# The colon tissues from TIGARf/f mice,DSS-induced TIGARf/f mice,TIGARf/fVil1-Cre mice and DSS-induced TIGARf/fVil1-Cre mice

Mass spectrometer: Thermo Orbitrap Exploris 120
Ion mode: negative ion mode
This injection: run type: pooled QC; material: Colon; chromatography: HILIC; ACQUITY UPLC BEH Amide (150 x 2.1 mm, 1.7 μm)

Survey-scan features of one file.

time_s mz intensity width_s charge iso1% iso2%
59 407.187 3.6e6 4 1 21 -
59 417.210 2.9e6 2 1 23 -
59 513.310 7.9e5 2 - - -
59 483.315 6.6e5 3 1 37 -
59 489.190 6.3e5 4 1 34 -
59 673.357 5.2e5 3 1 50 -
59 459.242 3.0e5 4 1 31 -
59 571.193 2.7e5 4 - - -
60 393.171 2.2e6 4 1 23 4
60 437.290 1.2e6 2 - - -
60 396.146 9.4e5 5 1 16 -
60 716.365 7.3e5 2 1 48 -
60 659.342 4.5e5 3 - - -
60 403.194 4.1e5 2 - - -
60 461.290 3.4e5 2 - - -
60 760.391 3.0e5 2 - - -
60 485.279 1.5e6 2 1 25 -
60 475.174 4.5e5 4 1 21 -
60 645.326 3.3e5 3 - - -
60 413.196 2.9e5 2 1 23 -
61 503.214 4.1e6 2 1 42 -
61 584.220 3.0e6 2 1 44 21
61 557.201 5.2e5 2 1 39 57
61 642.226 3.9e5 2 1 44 -
62 653.301 5.3e6 2 1 38 8
62 735.304 4.1e5 2 - - -
62 534.198 2.7e5 2 - - -
63 473.218 1.2e7 2 1 29 6
63 697.177 1.5e6 2 1 34 -
63 529.305 9.1e5 2 1 29 -
63 680.162 5.5e5 2 - - -
63 479.283 3.7e5 2 1 32 -
63 449.174 3.2e5 2 - - -
63 669.437 2.6e5 2 - - -
63 456.202 2.4e5 2 1 40 -
64 445.185 1.7e6 2 1 28 5
64 475.261 3.4e5 2 1 33 10
64 515.337 2.8e5 3 1 33 -
65 487.197 8.8e5 2 - - -
65 441.299 8.2e5 2 1 28 -
65 439.283 6.5e5 2 1 29 -
65 505.135 6.4e5 2 - - -
65 573.332 3.8e5 2 - - -
66 413.267 8.3e6 2 - - -
66 685.517 1.9e6 2 - - -
66 416.241 1.6e6 2 - - -
66 419.314 3.6e5 2 - - -
66 415.283 3.5e5 2 - - -
66 659.501 1.8e6 2 - - -
66 411.251 1.5e6 2 1 25 -
66 393.299 3.9e5 3 - - -
67 633.486 3.6e6 3 1 42 -
67 635.501 1.7e6 3 1 44 -
67 657.485 1.4e6 2 1 44 -
67 390.226 8.4e5 2 - - -
67 637.517 7.3e5 2 1 38 -
67 649.459 4.1e5 3 1 34 -
67 445.256 2.5e5 3 - - -
67 629.455 1.2e7 3 1 43 -
67 609.486 1.1e7 2 1 42 -
67 607.471 8.1e6 2 1 42 -
67 587.502 5.4e6 2 1 40 -
67 631.470 5.0e6 2 1 43 -
67 589.517 3.6e6 2 - - -
67 611.500 3.5e6 2 - - -
67 395.243 2.7e6 2 1 23 -
67 645.429 1.5e6 2 1 40 -
67 691.489 1.4e6 2 1 41 -
67 935.707 1.2e6 2 - - -
67 711.457 1.1e6 3 1 43 -
67 401.209 9.2e5 2 - - -
67 689.473 7.9e5 2 1 44 -
67 713.469 7.2e5 3 1 45 -
67 933.690 7.2e5 2 - - -
67 761.572 7.2e5 2 - - -
67 739.596 5.1e5 2 1 53 -
67 957.688 4.9e5 2 - - -
67 414.226 4.1e5 3 - - -
67 404.184 3.7e5 2 - - -
67 705.445 3.5e5 2 - - -
67 517.353 3.3e5 4 1 28 -
67 733.431 3.2e5 2 1 65 -
67 949.665 3.2e5 2 1 66 -
67 961.721 3.1e5 2 - - -
67 927.682 3.0e5 2 - - -
67 447.271 2.9e5 2 1 29 -
67 467.239 2.9e5 2 - - -
67 711.568 2.8e5 2 - - -
67 971.651 2.6e5 3 1 49 -
67 685.476 2.5e5 2 - - -
67 403.158 2.4e5 2 - - -
68 585.486 4.2e6 2 1 39 -
68 583.470 2.1e6 2 - - -
68 655.470 1.8e6 3 1 47 -
68 911.705 5.3e5 2 1 63 -
68 667.489 4.6e5 2 1 43 -
68 625.423 4.6e5 2 - - -
68 715.489 3.6e5 3 1 54 -
68 677.455 6.9e6 2 - - -
68 653.455 4.1e6 2 1 45 -
68 581.455 3.0e6 2 1 40 -
68 412.210 2.8e6 3 - - -
68 693.429 9.0e5 2 - - -
68 955.674 6.1e5 3 1 64 -
68 759.458 5.5e5 2 - - -
68 669.428 4.9e5 2 1 48 -
68 603.439 3.6e5 3 1 45 -
68 627.438 3.5e5 2 1 52 -
68 663.458 3.4e5 2 - - -
68 428.184 3.4e5 2 - - -
68 983.707 2.6e5 2 1 56 -
69 605.455 8.2e6 3 1 45 -
69 409.235 6.5e6 2 1 27 -
69 557.455 3.5e6 2 - - -
69 561.486 1.5e6 2 1 38 -
69 687.458 1.4e6 2 1 42 -
69 559.471 1.2e6 2 1 37 -
69 621.429 9.7e5 2 1 42 -
69 639.457 6.2e5 2 1 37 -
69 425.209 6.2e5 2 - - -
69 549.320 5.7e5 4 1 36 8
69 835.676 5.3e5 2 - - -
69 393.227 5.2e5 2 1 22 -
69 392.220 4.5e5 2 - - -
69 498.354 4.4e5 4 1 33 -
69 579.439 3.3e5 2 - - -
69 405.227 3.0e5 4 - - -
69 643.489 2.7e5 2 - - -
69 661.384 2.6e5 2 - - -
69 491.239 2.5e5 2 - - -
70 533.455 1.9e7 2 1 35 7
70 615.458 4.5e6 2 1 39 -
70 811.676 2.5e6 2 - - -
70 531.439 2.2e6 2 1 39 -
70 549.429 2.1e6 2 1 35 -
70 631.432 1.1e6 2 - - -
70 685.432 1.0e6 2 1 47 -
70 893.679 9.0e5 2 - - -
70 697.461 7.0e5 4 1 40 -
70 609.441 6.7e5 2 - - -
70 713.572 6.2e5 2 - - -
70 691.599 5.8e5 2 1 50 -
70 555.439 5.8e5 2 1 39 -
70 628.413 4.8e5 2 - - -
70 618.433 3.7e5 2 - - -
70 432.193 3.4e5 3 1 44 -
70 663.568 2.7e5 3 - - -
70 419.239 1.4e6 2 1 20 -
70 613.441 5.2e5 2 - - -
70 489.213 3.7e5 5 - - -
70 431.194 3.4e5 3 - - -
70 713.433 2.7e5 2 - - -
70 422.213 2.5e5 3 - - -
71 505.424 6.2e5 2 1 34 -
71 501.242 3.8e5 2 1 24 -
71 391.207 4.6e5 2 - - -
71 473.211 3.8e5 2 - - -
71 587.427 3.6e5 2 - - -
73 653.301 4.5e6 2 1 37 8
73 519.369 3.4e5 2 1 39 5
73 735.304 3.4e5 2 - - -
74 491.337 3.1e5 2 1 31 -
74 483.314 2.7e5 2 1 27 -
75 445.186 3.1e5 3 1 22 -
76 396.267 2.4e5 1 1 24 -
77 397.139 2.8e5 2 1 22 -
79 472.346 8.3e5 2 1 31 -
79 409.311 4.1e6 14 1 29 -
79 401.230 1.3e6 2 1 24 -
79 446.331 8.9e5 2 - - -
79 629.515 5.3e5 1 1 43 -
79 735.495 4.2e5 2 - - -
79 404.205 3.1e5 2 - - -
79 471.333 3.0e5 3 - - -
80 444.315 1.2e6 2 - - -
80 1029.507 1.0e6 3 1 61 -
80 733.481 4.9e5 2 1 56 -
80 466.299 4.4e5 2 - - -
80 950.473 1.2e6 4 1 57 -
80 926.475 4.3e5 3 1 57 -
80 1023.492 2.7e5 3 1 62 -
81 865.501 1.1e8 3 1 56 -
81 947.505 6.5e6 3 1 57 -
81 923.506 1.7e6 3 1 56 -
81 925.519 1.4e6 3 1 41 -
81 685.363 8.5e5 3 - - -
81 963.478 6.1e5 3 1 75 40
81 965.425 5.0e5 2 - - -
81 785.524 4.4e5 2 - - -
81 928.489 2.8e5 3 1 87 -
81 817.502 6.4e7 2 1 50 -
81 841.501 3.7e7 3 1 54 -
81 819.516 3.7e7 2 1 47 30
81 843.516 2.8e7 3 1 48 -
81 815.486 4.8e6 3 1 50 -
81 899.505 3.2e6 3 1 54 -
81 839.486 2.4e6 3 1 59 -
81 901.518 2.0e6 2 1 36 25
81 789.508 6.5e5 5 - - -
81 863.486 6.3e5 2 1 41 -
81 498.354 5.2e5 4 - - -
81 805.501 5.0e5 3 1 48 -
81 461.376 4.0e5 3 - - -
81 761.524 3.9e5 2 - - -
81 904.491 3.9e5 3 - - -
81 1005.508 3.0e5 3 - - -
81 787.454 3.0e5 2 - - -
81 831.517 2.8e5 3 - - -
81 809.528 2.5e5 5 - - -
81 983.520 2.5e5 3 - - -
81 467.349 2.5e5 14 - - -
82 793.501 2.3e7 2 1 46 -
82 769.502 1.5e7 3 1 46 -
82 795.516 1.1e7 2 1 45 24
82 771.516 8.1e6 2 1 43 18
82 791.485 5.7e6 2 1 53 -
82 767.485 2.3e6 2 1 49 -
82 557.457 2.0e6 2 1 34 -
82 875.505 1.1e6 2 1 57 -
82 559.473 1.0e6 3 1 40 -
82 877.517 6.5e5 2 1 38 -
82 555.441 5.7e5 2 - - -
82 902.474 5.3e5 3 1 78 -
82 981.507 4.6e5 3 - - -
82 897.489 3.8e5 2 - - -
82 765.506 3.6e5 5 - - -
82 447.360 3.4e5 2 - - -
82 878.476 3.2e5 3 - - -
82 915.480 3.2e5 2 - - -
82 873.491 3.2e5 2 - - -
83 433.345 4.5e7 2 1 27 -
83 515.348 2.8e6 2 - - -
83 743.486 1.5e6 2 - - -
83 851.506 1.1e6 2 1 41 -
83 745.501 7.7e5 5 - - -
83 853.518 5.1e5 2 1 35 32
83 881.496 3.9e5 2 - - -
83 854.478 2.9e5 2 - - -
83 445.186 8.4e5 3 - - -
83 790.506 6.0e5 3 - - -
83 766.505 4.3e5 2 - - -
83 547.327 3.2e5 2 - - -
84 457.182 1.4e6 2 1 20 -
84 807.517 8.9e5 3 1 49 -
84 977.214 6.7e5 2 - - -
84 783.517 6.5e5 3 1 46 -
84 539.185 5.6e5 2 1 25 -
84 451.164 4.3e5 2 1 23 -
84 612.318 1.4e6 2 1 38 10
84 747.518 1.3e6 4 1 46 -
84 694.320 2.6e5 2 1 38 -
85 785.172 5.3e5 9 1 46 13
86 505.135 4.0e5 2 - - -
87 598.419 1.1e6 3 1 33 6
87 595.444 3.0e5 3 1 37 9
91 401.898 6.6e5 4 - - -
91 486.876 4.5e5 4 1 3 4
91 587.828 4.4e5 4 1 4 11
91 571.854 3.9e5 4 1 4 5
91 502.850 3.9e5 4 - - -
91 672.805 3.8e5 4 1 4 11
91 417.872 3.3e5 4 - - -
91 757.783 3.0e5 4 1 5 13
91 688.779 2.5e5 4 - - -
91 773.757 2.5e5 4 1 6 17
91 656.831 2.4e5 4 - - -
100 407.256 2.5e5 8 1 24 6
106 593.130 1.8e6 8 1 33 8
106 675.133 2.5e5 9 1 37 9
129 912.576 2.4e5 17 1 59 -
140 747.518 3.1e5 7 1 45 12
141 888.575 8.2e5 14 - - -
142 593.130 9.1e5 4 1 36 8
142 889.579 4.8e5 14 - - -
142 433.221 2.7e5 7 1 24 -
142 852.612 2.6e5 16 - - -
143 890.590 7.9e5 15 1 48 -
143 850.593 2.6e5 17 - - -
144 892.605 5.7e5 17 1 45 -
146 864.575 4.2e6 13 1 52 -
146 867.548 7.6e5 9 1 56 -
146 851.597 2.8e5 22 - - -
147 866.589 3.0e6 17 1 46 -
147 847.560 7.1e5 13 1 48 -
147 869.563 5.7e5 11 1 49 -
147 862.560 5.3e5 13 1 55 -
147 849.576 4.7e5 19 - - -
148 868.604 1.6e6 23 - - -
148 841.534 3.9e5 25 1 70 -
148 871.574 3.3e5 11 - - -
148 840.531 2.6e5 8 - - -
149 975.570 2.4e5 8 1 60 -
151 821.552 3.3e5 31 1 51 -
151 823.560 1.3e6 18 1 53 -
151 946.578 7.6e5 13 1 54 -
151 948.592 5.6e5 17 1 50 -
151 950.608 3.3e5 14 1 52 20
151 999.571 2.4e5 10 1 57 -
152 840.575 8.8e6 23 1 50 -
152 838.559 2.0e6 14 1 56 -
152 922.578 1.9e6 11 1 53 -
152 869.610 7.5e5 23 1 41 11
152 1004.582 4.7e5 8 1 53 -
152 920.562 4.5e5 10 1 53 -
152 836.544 3.0e5 11 1 59 -
152 938.552 2.5e5 13 1 52 -
153 445.113 2.5e5 5 1 25 -
153 998.565 2.7e5 13 - - -
153 827.557 2.5e5 16 - - -
155 465.285 3.1e5 9 1 28 7
156 842.588 4.0e6 15 1 41 19
156 843.549 1.4e6 17 1 55 -
156 816.530 6.1e5 24 - - -
156 826.561 4.1e5 13 - - -
156 925.551 2.9e5 25 - - -
156 925.598 2.8e5 14 1 45 16
156 825.577 6.7e5 15 - - -
157 845.563 7.6e5 19 - - -
159 846.567 3.5e5 17 - - -
159 828.571 2.9e5 14 1 57 -
159 817.533 6.6e5 16 1 74 -
159 405.264 6.4e5 9 1 29 4
160 812.544 9.4e5 13 1 50 -
160 814.560 2.7e6 12 1 48 -
161 817.579 2.0e6 13 - - -
161 748.527 4.0e5 20 - - -
162 797.544 4.2e5 11 1 44 -
162 790.513 2.6e5 13 - - -
162 819.549 9.0e5 20 1 55 -
162 896.563 4.2e5 13 - - -
163 799.560 7.2e5 10 1 44 -
163 816.575 4.3e6 13 - - -
163 746.513 4.6e5 13 - - -
163 802.556 3.7e5 11 1 48 -
164 818.588 1.2e6 19 1 34 8
164 898.579 6.8e5 19 1 46 30
164 793.534 5.0e5 18 1 59 -
164 792.528 4.1e5 19 - - -
164 791.519 3.8e5 17 - - -
164 786.531 2.6e5 11 1 38 -
165 789.548 6.5e5 11 - - -
165 722.513 3.6e5 19 1 50 -
165 773.544 2.5e5 17 - - -
166 788.545 1.3e6 16 - - -
166 872.563 2.9e5 18 - - -
167 790.560 1.8e6 17 1 45 13
170 762.530 4.9e5 10 1 42 -
172 912.578 2.7e5 4 1 55 -
172 401.087 1.5e6 5 1 23 4
174 572.312 2.8e5 11 - - -
175 824.581 5.6e5 4 - - -
176 890.590 7.6e5 4 1 48 -
177 391.285 2.9e6 10 1 28 -
177 892.605 5.7e5 5 1 48 -
177 473.288 5.3e5 10 1 32 -
177 852.613 3.0e5 5 1 48 16
177 569.333 2.8e5 6 1 33 -
177 888.576 6.7e5 5 1 60 -
178 849.575 4.1e5 5 - - -
178 866.590 2.8e6 5 1 47 -
178 869.563 5.7e5 5 1 52 -
178 948.593 4.2e5 4 1 48 -
178 871.579 3.6e5 6 - - -
178 851.596 2.6e5 6 - - -
179 864.575 4.6e6 4 1 54 -
179 868.605 1.8e6 6 1 45 -
179 867.549 9.4e5 4 1 57 -
179 946.579 6.8e5 4 1 57 -
179 847.559 6.5e5 4 1 51 -
179 840.530 4.1e5 3 - - -
179 842.539 3.5e5 6 - - -
179 950.609 2.6e5 6 1 55 -
180 494.334 1.3e6 11 1 27 5
180 862.560 4.8e5 4 1 46 -
180 826.599 3.1e5 5 1 47 -
180 514.324 2.9e7 11 1 28 5
180 511.350 7.2e6 11 1 29 5
180 487.305 7.0e6 5 1 27 30
181 823.560 1.2e6 5 1 51 -
181 451.328 1.1e6 11 1 28 6
181 925.551 3.6e5 4 1 72 -
181 1004.583 2.7e5 4 1 49 -
181 840.575 1.0e7 4 1 48 -
181 843.549 2.3e6 4 1 54 -
181 838.560 2.1e6 3 1 51 -
181 922.579 1.5e6 5 1 53 -
181 816.530 1.0e6 5 - - -
181 841.534 4.6e5 5 - - -
181 898.533 3.1e5 4 1 51 -
181 920.563 2.9e5 3 1 61 -
181 998.565 2.9e5 4 1 46 -
181 821.544 2.8e5 4 1 44 -
181 928.523 2.6e5 5 1 60 -
181 766.542 2.5e5 6 1 43 -
182 401.087 1.1e6 4 1 23 4
182 826.556 4.2e5 3 1 48 -
182 836.544 2.9e5 3 1 43 -
184 842.589 4.5e6 5 1 46 26
184 845.563 1.1e6 5 1 47 25
184 924.593 7.9e5 4 1 39 21
